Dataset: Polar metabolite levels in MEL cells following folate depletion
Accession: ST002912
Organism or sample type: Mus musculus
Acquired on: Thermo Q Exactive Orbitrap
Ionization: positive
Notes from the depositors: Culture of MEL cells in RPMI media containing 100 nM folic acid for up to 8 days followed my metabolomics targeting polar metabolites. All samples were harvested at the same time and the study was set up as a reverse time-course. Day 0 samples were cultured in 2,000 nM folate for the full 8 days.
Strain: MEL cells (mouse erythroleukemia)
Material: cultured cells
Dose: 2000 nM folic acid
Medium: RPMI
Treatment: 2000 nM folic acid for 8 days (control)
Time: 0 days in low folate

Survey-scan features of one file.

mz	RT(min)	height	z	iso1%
184.054	9.80	7.2e5	-	-
265.111	9.80	4.1e5	-	-
523.146	9.80	4.1e5	-	-
367.094	9.80	3.6e5	-	-
493.090	9.80	3.4e5	-	-
382.087	9.80	3.0e5	-	-
529.110	9.80	2.8e5	-	-
494.160	9.80	2.3e5	-	-
420.071	9.80	1.9e5	-	-
542.663	9.80	1.8e5	-	-
538.071	9.82	1.1e5	-	-
421.110	9.82	6.2e4	-	-
369.094	9.82	6.0e4	-	-
399.129	9.83	8.2e5	-	-
131.034	9.83	6.4e5	-	-
150.067	9.83	4.4e5	-	-
85.028	9.83	4.3e5	-	-
398.052	9.83	2.3e5	-	-
420.318	9.83	2.2e5	-	-
545.105	9.85	1.0e5	1	28
356.588	9.85	5.8e4	-	-
148.070	9.87	7.8e5	-	-
298.039	9.87	7.4e5	-	-
263.054	9.87	6.4e5	-	-
480.113	9.87	4.6e5	1	7
292.141	9.87	4.1e5	-	-
71.073	9.87	3.4e5	-	-
276.573	9.87	3.4e5	-	-
317.082	9.87	3.1e5	-	-
535.122	9.87	2.2e5	-	-
353.118	9.87	2.0e5	-	-
333.060	9.89	7.6e5	1	8
480.654	9.89	6.5e4	-	-
369.073	9.91	6.5e5	-	-
103.058	9.91	5.5e5	-	-
395.161	9.91	5.2e5	-	-
353.097	9.91	2.9e5	-	-
516.126	9.91	2.5e5	1	14
537.163	9.91	2.3e5	-	-
297.043	9.91	2.1e5	-	-
386.112	9.91	2.0e5	-	-
509.091	9.91	1.9e5	-	-
405.095	9.93	7.1e4	-	-
814.054	9.95	5.4e5	-	-
362.039	9.95	5.0e5	1	5
148.001	9.95	4.9e5	-	-
113.107	9.95	4.8e5	-	-
264.047	9.95	4.5e5	-	-
227.034	9.95	4.5e5	-	-
279.159	9.95	3.7e5	-	-
399.250	9.95	3.7e5	1	40
297.588	9.95	3.4e5	-	-
445.072	9.95	2.7e5	-	-
433.331	9.95	2.5e5	-	-
120.102	9.95	2.5e5	-	-
300.645	9.95	2.2e5	-	-
362.060	9.95	2.1e5	-	-
264.054	9.95	1.9e5	-	-
490.176	9.95	1.7e5	-	-
294.579	9.95	1.5e5	-	-
345.105	9.97	3.5e5	-	-
286.068	9.97	2.0e5	-	-
88.076	9.99	3.0e5	-	-
391.018	9.99	3.0e5	-	-
438.379	9.99	1.7e5	-	-
405.197	9.99	1.6e5	-	-
543.162	9.99	1.1e5	-	-
417.039	9.99	1.1e5	-	-
345.077	9.99	9.9e4	-	-
527.076	9.99	9.3e4	-	-
560.078	10.02	3.7e5	-	-
393.290	10.02	1.2e5	-	-
381.079	10.02	1.2e5	-	-
262.139	10.02	1.1e5	-	-
482.057	10.02	1.0e5	-	-
263.147	10.02	9.9e4	-	-
319.044	10.02	8.4e4	-	-
300.202	10.02	8.3e4	-	-
396.164	10.02	8.2e4	-	-
534.105	10.02	7.9e4	-	-
346.109	10.02	6.9e4	-	-
336.140	10.04	5.4e5	1	17
156.077	10.06	8.4e5	-	-
274.068	10.06	6.3e5	1	3
360.150	10.06	6.0e5	1	16
351.041	10.06	3.5e5	1	7
346.046	10.06	3.4e5	1	4
74.024	10.06	3.4e5	-	-
263.049	10.06	3.3e5	-	-
256.013	10.06	3.2e5	-	-
214.986	10.06	2.8e5	-	-
280.102	10.06	2.7e5	-	-
292.141	10.06	2.5e5	-	-
285.119	10.06	2.4e5	-	-
115.123	10.06	2.3e5	-	-
162.076	10.06	2.2e5	-	-
358.122	10.06	2.1e5	1	5
234.077	10.06	1.9e5	-	-
284.032	10.06	1.6e5	-	-
263.002	10.06	1.6e5	-	-
